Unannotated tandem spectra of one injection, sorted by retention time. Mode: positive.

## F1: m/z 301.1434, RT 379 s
strong (>30%): 134.9966 149.0894 224.0956 239.2363 245.2095 283.2513 297.0698 299.0655 299.1782 299.1908

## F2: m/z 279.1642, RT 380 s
strong (>30%): 149.0260 205.0873
medium (5-30%): 91.0590 97.0971 148.9983 150.0263 154.1214 205.0620 216.0104 219.1147

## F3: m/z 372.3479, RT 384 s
strong (>30%): 283.2645 372.3456
medium (5-30%): 218.0871 283.0393 284.2390 284.2759 311.2574 318.2538 321.2098
weak (<5%): 283.2104

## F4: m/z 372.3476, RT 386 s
strong (>30%): 283.2671 372.3473
medium (5-30%): 80.9500 167.0796 258.0758 315.1828 327.0429 352.2715
weak (<5%): 284.2614

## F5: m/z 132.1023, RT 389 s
strong (>30%): 132.1032
medium (5-30%): 86.0905

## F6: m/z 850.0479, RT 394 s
strong (>30%): 807.9915
medium (5-30%): 348.9706 451.9047 523.9352 543.9669 563.9451 675.9562 676.0007 809.0021 850.0473

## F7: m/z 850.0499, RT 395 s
strong (>30%): 807.9954 850.0488
medium (5-30%): 225.9291 309.9524 349.9813 359.9688 368.9816 403.1495 657.0160 808.9808

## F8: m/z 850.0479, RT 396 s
strong (>30%): 807.9935 809.0193 850.0549
medium (5-30%): 301.1257 404.9493 451.9595 471.9637 482.9796 675.9470 808.0474

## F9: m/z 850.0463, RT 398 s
strong (>30%): 807.9946 850.0422
medium (5-30%): 153.9958 228.9096 320.9120 359.9482 646.1823 675.9899 808.9621 809.0121

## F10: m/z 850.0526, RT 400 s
strong (>30%): 808.0074 808.9799
medium (5-30%): 171.0861 175.9845 236.9543 245.9359 328.9763 460.7522 807.8997 810.0399

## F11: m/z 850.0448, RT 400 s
strong (>30%): 808.0027 850.0461
medium (5-30%): 227.9180 281.0832 299.9304 319.9333 563.9813 655.9698 807.9126 808.9933

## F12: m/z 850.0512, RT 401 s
strong (>30%): 808.0015 850.0488
medium (5-30%): 233.9014 451.9064 500.9901 583.9799 655.9290 675.9825 807.9125 808.9868

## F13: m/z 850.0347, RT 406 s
strong (>30%): 289.0827 402.1684 808.0092 808.9974
medium (5-30%): 93.0130 341.1033 403.1789 430.3139 577.3734 675.9539

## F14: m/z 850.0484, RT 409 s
strong (>30%): 289.0892 402.1703 808.0001 846.4998 846.9987
medium (5-30%): 227.1695 290.0861 452.2940 675.9930 809.0028

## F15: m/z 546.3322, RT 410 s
strong (>30%): 263.0470 319.1106 375.1688 431.2333 487.2947 488.3007
medium (5-30%): 264.0441 320.1124 376.1758 432.2325

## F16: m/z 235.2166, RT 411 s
strong (>30%): 235.2139
medium (5-30%): 123.0902 220.1881

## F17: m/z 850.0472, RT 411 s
strong (>30%): 375.1707 431.2343 487.2879 808.0020 850.0472
medium (5-30%): 155.9773 319.1115 391.1855 401.2392 447.1466

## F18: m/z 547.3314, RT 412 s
strong (>30%): 263.0451 319.1093 375.1716 487.2966 488.3003
medium (5-30%): 264.0508 320.1106 376.1745 431.2343 432.2375

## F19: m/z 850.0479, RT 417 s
strong (>30%): 675.9861 807.9863 850.0379
medium (5-30%): 243.1404 487.2953 507.2434 521.9659 523.9476 808.9679 809.0087

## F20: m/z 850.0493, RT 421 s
strong (>30%): 808.0011 809.0022
medium (5-30%): 299.9278 319.9204 357.8200 543.9649 617.3841 655.9627 675.9655 808.9675

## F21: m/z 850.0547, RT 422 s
strong (>30%): 807.9465 808.0066 809.0078
medium (5-30%): 194.9898 204.9970 359.9416 583.9583 675.9836 807.8693 809.0576

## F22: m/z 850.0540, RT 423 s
strong (>30%): 807.9970 850.0499
medium (5-30%): 256.9648 319.1114 319.9323 431.9346 635.9708 806.8987 807.9114 809.0319

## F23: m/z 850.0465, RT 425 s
strong (>30%): 808.0032 850.0440
medium (5-30%): 299.9342 451.9546 563.9676 675.9738 695.9948 807.9197 808.9706 809.0407

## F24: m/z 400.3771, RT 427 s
strong (>30%): 311.2936 400.3722
medium (5-30%): 165.0799 217.2021 222.2197 223.0634 311.2085 312.2972
weak (<5%): 311.9331

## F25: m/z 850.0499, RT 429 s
strong (>30%): 807.9944 850.0379
medium (5-30%): 215.9309 320.9373 451.9272 471.9662 523.9576 551.4928 675.9793 808.9835

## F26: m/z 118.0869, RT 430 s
strong (>30%): 118.0875
medium (5-30%): 117.9603

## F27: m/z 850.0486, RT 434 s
strong (>30%): 807.9954
medium (5-30%): 245.9374 353.2520 431.9549 451.9408 543.9614 675.9520 807.9252 809.0035 850.0439

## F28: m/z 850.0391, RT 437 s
strong (>30%): 807.9886
medium (5-30%): 307.9877 543.9620 637.9127 656.9604 807.8677 807.9247 808.0534 808.8701 809.0029

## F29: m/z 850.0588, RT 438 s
strong (>30%): 807.8945 808.0093
medium (5-30%): 219.1050 242.8636 277.9037 472.9586 564.0052 583.8673 675.9850 695.9954

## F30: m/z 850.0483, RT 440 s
strong (>30%): 807.9993
medium (5-30%): 200.1410 431.9258 452.9508 543.9606 551.4847 616.4224 808.8747 808.9997 850.0419

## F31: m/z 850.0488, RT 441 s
strong (>30%): 807.9912 850.0578
medium (5-30%): 268.9146 359.9532 431.9471 543.9648 675.9681 807.8544 807.9407 809.0153

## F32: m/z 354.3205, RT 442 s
strong (>30%): 313.2909 314.3213 331.2926 332.2968 354.3217
medium (5-30%): 276.1196 295.2018 301.2959 314.2963 333.3112

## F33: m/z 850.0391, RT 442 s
strong (>30%): 807.9904
medium (5-30%): 228.8773 297.9381 299.9246 319.9419 417.6846 543.9171 563.9632 809.0229 850.0476

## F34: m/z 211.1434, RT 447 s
strong (>30%): 211.1452
medium (5-30%): 183.1490

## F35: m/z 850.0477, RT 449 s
strong (>30%): 808.0078 850.0587
medium (5-30%): 257.9121 520.2614 675.8209 675.9992 676.9897 807.7687 807.8318 808.9991

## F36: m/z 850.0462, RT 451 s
strong (>30%): 675.9692 808.0057
medium (5-30%): 227.9035 238.9537 320.9089 552.4799 578.7577 807.8567 809.0090 810.0104

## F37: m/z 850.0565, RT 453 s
strong (>30%): 807.9937 850.0496
medium (5-30%): 187.1466 293.8697 343.1844 379.2874 388.9838 552.5331 635.0444 733.2845

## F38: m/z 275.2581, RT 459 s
strong (>30%): 233.1310 234.1251
medium (5-30%): 173.0853 180.9059 212.2078 233.0965 257.2458

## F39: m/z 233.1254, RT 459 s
strong (>30%): 233.0999 233.1286
weak (<5%): 232.1329

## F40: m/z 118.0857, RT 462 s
strong (>30%): 118.0883

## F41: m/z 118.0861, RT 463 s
strong (>30%): 118.0876
medium (5-30%): 117.9615 118.1258
weak (<5%): 118.5812

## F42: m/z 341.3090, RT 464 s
strong (>30%): 341.3065
medium (5-30%): 229.1468 267.2581 339.2137 339.3275
weak (<5%): 286.2768 305.3095 323.1430

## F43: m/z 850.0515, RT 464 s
strong (>30%): 808.0021
medium (5-30%): 155.9979 255.9088 348.8319 471.9472 519.3107 583.9847 655.9642 675.9827 809.0443

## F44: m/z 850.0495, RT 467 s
strong (>30%): 808.0056 809.0056 850.0572
medium (5-30%): 245.9187 246.8778 284.8193 523.9534 543.9740 676.9959 809.9958

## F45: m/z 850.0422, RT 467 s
strong (>30%): 807.9971
medium (5-30%): 227.9231 236.8993 254.9768 297.9247 431.9543 472.9526 676.0080 808.9553 809.0259

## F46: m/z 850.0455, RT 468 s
strong (>30%): 807.9979
medium (5-30%): 204.0672 228.9104 261.9407 398.9832 452.9488 524.3719 655.9794 675.9850 807.9107

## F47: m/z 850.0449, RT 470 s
strong (>30%): 807.9446 807.9962 850.0519
medium (5-30%): 214.0827 359.8776 489.2960 563.9783 675.9880 808.9171 809.0181

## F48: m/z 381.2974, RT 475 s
strong (>30%): 381.2919
medium (5-30%): 163.1142 246.2711 363.2962

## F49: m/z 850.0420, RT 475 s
strong (>30%): 808.0012 850.0544
medium (5-30%): 140.0981 248.9200 261.0609 328.9802 679.9722 735.4876 807.9448 809.0233

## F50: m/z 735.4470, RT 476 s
strong (>30%): 735.4399
medium (5-30%): 263.8539 301.1731 565.4707 733.4141 733.4452
weak (<5%): 457.2339 563.5130 565.5306 732.4355

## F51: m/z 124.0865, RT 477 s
strong (>30%): 124.0861
medium (5-30%): 115.9681

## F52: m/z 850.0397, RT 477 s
strong (>30%): 808.0109 850.0438
medium (5-30%): 175.9859 226.9174 299.9232 377.9543 675.9871 807.9056 809.0154 812.0674

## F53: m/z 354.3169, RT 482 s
strong (>30%): 331.3034 354.3132
medium (5-30%): 125.1343 175.0143 176.0661 313.3010 314.2954 331.3837 332.3047 349.3114

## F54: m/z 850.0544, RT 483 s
strong (>30%): 808.0071 850.0452
medium (5-30%): 427.9513 431.0391 451.9739 543.9784 563.9664 675.9839 676.9786 810.0067

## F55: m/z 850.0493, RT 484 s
strong (>30%): 808.0056 850.0507
medium (5-30%): 227.9336 245.9327 272.9399 299.9209 319.9453 551.4183 675.9723 809.0207

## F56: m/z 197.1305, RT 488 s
strong (>30%): 98.0559 125.0909 153.0595 155.0856 169.1434

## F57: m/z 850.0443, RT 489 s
strong (>30%): 808.0050 850.0430
medium (5-30%): 198.9714 245.9202 245.9446 320.9179 360.9264 472.9167 808.9911 846.5270

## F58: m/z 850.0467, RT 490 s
strong (>30%): 808.0015
medium (5-30%): 292.2268 308.8213 392.1533 543.9677 635.9769 807.8596 808.9796 810.0056 846.5174

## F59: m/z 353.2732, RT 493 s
strong (>30%): 353.2769
medium (5-30%): 145.1082 184.2128 313.2514 319.1911 331.2802 335.3424 351.2519 351.3159 351.3597

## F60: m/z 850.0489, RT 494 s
strong (>30%): 808.0038 850.0494
medium (5-30%): 247.9271 324.9223 471.9302 543.9452 566.9359 675.9851 807.8658 808.9968

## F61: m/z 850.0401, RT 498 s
strong (>30%): 807.9975 850.0472
medium (5-30%): 205.9548 219.1747 248.9127 362.9191 391.9485 676.9802 808.9453 810.0565

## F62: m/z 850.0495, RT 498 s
strong (>30%): 808.0033
medium (5-30%): 175.9991 441.7415 583.9185 675.9012 675.9987 807.8854 808.9921 809.0298 810.9672

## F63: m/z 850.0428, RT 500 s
strong (>30%): 808.0058
medium (5-30%): 117.0895 245.9333 299.8806 319.9103 697.0032 807.7996 808.9851 809.0181 810.0151

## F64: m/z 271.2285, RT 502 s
strong (>30%): 97.0926 158.1412 211.1388 230.1006

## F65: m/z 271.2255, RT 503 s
strong (>30%): 271.2252
medium (5-30%): 107.0802 177.1627 178.9829 211.1536 212.1239 255.1426 255.1935

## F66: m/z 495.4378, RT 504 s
strong (>30%): 95.0894 166.1004 197.1616 205.1618 233.1047 284.8076 286.0974 492.5519 493.1809 493.2220

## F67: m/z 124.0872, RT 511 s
strong (>30%): 124.0861
medium (5-30%): 101.8915

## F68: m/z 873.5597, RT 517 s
strong (>30%): 873.5540
medium (5-30%): 405.1371 617.3175 631.3353 632.3455 645.3532 646.3438
weak (<5%): 271.2210 469.2673 618.3130

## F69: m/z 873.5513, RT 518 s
strong (>30%): 873.5581
medium (5-30%): 210.1158 219.0991 299.2607 347.0866 405.1309 496.2690 631.3235 632.3356 664.4858

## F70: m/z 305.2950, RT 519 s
strong (>30%): 305.2927
medium (5-30%): 93.0668 167.9909 190.8793 251.1281
weak (<5%): 101.0983

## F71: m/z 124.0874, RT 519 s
strong (>30%): 124.0869
medium (5-30%): 123.0893 124.0602
weak (<5%): 124.1788

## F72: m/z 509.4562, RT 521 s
strong (>30%): 509.4533
medium (5-30%): 95.0882
weak (<5%): 110.0970 111.0984 143.8460 211.2007 239.2325 249.1527 354.3816 357.2826

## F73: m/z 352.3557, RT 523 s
strong (>30%): 284.2892 313.3281 352.3589
medium (5-30%): 100.0574 123.1128 193.1102 270.2777 292.1730 293.2930 336.3423

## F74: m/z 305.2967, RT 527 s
strong (>30%): 305.2939
medium (5-30%): 123.0885 162.9092 205.1563 303.2983

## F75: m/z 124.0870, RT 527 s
strong (>30%): 124.0864
medium (5-30%): 123.0909 123.9702 124.0567

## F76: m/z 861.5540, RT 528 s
strong (>30%): 259.1663 415.1745 471.2415 527.3086 528.3011
medium (5-30%): 260.1687 365.1924 637.3163 749.4080 750.4326

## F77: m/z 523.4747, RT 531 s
strong (>30%): 523.4711
medium (5-30%): 95.0881 97.1026 111.1142 205.2020
weak (<5%): 95.0674 109.1045 151.1517 190.9017 337.0377

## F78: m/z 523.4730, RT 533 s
strong (>30%): 523.4750
medium (5-30%): 86.0994 111.1215 151.1432 196.8545 199.1484 293.2347 321.2332 327.2006 462.1413

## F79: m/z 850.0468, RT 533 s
strong (>30%): 807.9983
medium (5-30%): 187.9978 451.9461 452.9438 543.9594 563.9732 655.9635 675.9749 807.8757 809.0200

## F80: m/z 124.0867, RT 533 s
strong (>30%): 124.0864
medium (5-30%): 123.0760 124.0517
weak (<5%): 123.0924

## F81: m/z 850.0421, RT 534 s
strong (>30%): 808.0040 850.0526
medium (5-30%): 220.0338 285.2334 359.9530 451.9476 523.9399 676.0020 676.9610 808.9911

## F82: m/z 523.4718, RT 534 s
strong (>30%): 96.0864 123.0874 124.1197 178.8878 190.9026 221.2159 353.2688 353.8598 503.4364 504.4839

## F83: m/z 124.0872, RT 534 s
strong (>30%): 124.0881
medium (5-30%): 82.0958

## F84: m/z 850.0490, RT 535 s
strong (>30%): 808.0032 809.0060 850.0552
medium (5-30%): 269.0380 319.9312 543.9617 635.9694 807.8622 807.9131 809.9741

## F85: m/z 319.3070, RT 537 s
strong (>30%): 123.0885 135.0999 232.9457 303.1089 317.2984
medium (5-30%): 299.0663

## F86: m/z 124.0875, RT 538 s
strong (>30%): 124.0871
medium (5-30%): 123.0806 123.0950
weak (<5%): 123.9635

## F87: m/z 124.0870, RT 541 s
strong (>30%): 124.0863
medium (5-30%): 123.0830 124.0318 124.0599 124.1282
weak (<5%): 123.9394 123.9509

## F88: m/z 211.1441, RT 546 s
strong (>30%): 211.1440
medium (5-30%): 183.1426

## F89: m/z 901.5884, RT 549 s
strong (>30%): 901.5842
medium (5-30%): 645.3419 646.3524 659.3630
weak (<5%): 299.2578 300.2621 405.1330 483.2885 538.4841 897.6404

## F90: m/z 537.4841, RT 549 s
strong (>30%): 537.4871
medium (5-30%): 110.1032 124.1202 223.0613 239.2234 267.0028 282.2681 308.1045 477.2675 534.4150

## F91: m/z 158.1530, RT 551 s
strong (>30%): 158.1527
medium (5-30%): 110.0415

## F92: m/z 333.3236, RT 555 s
strong (>30%): 333.3285
medium (5-30%): 123.0880 137.0999 167.9173 253.1924 275.0527 291.8315 331.3011
weak (<5%): 314.0052 331.0699

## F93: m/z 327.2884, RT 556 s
strong (>30%): 327.2862
medium (5-30%): 123.1152 195.1472 234.8996 242.0338 271.2425 271.2648 282.2787 292.2229 317.8232

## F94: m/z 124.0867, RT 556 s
strong (>30%): 124.0869
weak (<5%): 83.0590 104.9575

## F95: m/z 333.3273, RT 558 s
strong (>30%): 333.3262
medium (5-30%): 198.1293
weak (<5%): 331.2016

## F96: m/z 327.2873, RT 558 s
strong (>30%): 327.2860
medium (5-30%): 83.0849 103.0717 109.1038 272.2685 325.1702
weak (<5%): 233.8947 255.3003

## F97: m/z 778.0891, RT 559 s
strong (>30%): 694.0012 736.0396 778.0867
medium (5-30%): 431.1101 482.0068 561.9650 579.9794 607.5228 693.8768 735.9816

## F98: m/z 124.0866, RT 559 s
strong (>30%): 124.0853
medium (5-30%): 123.0948

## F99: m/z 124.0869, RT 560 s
strong (>30%): 124.0872
medium (5-30%): 123.0944 123.9443 124.0617

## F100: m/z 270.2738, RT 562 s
strong (>30%): 270.2766
medium (5-30%): 211.1150 214.0401

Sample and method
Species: Staphylococcus succinus
Instrument: maXis
Sample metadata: material: bacterial culture supernatant extract; extract: methanol; setting: healthy human skin isolate; medium: Tryptic Soy Broth
Project: Staphylococcus healthy skin isolates
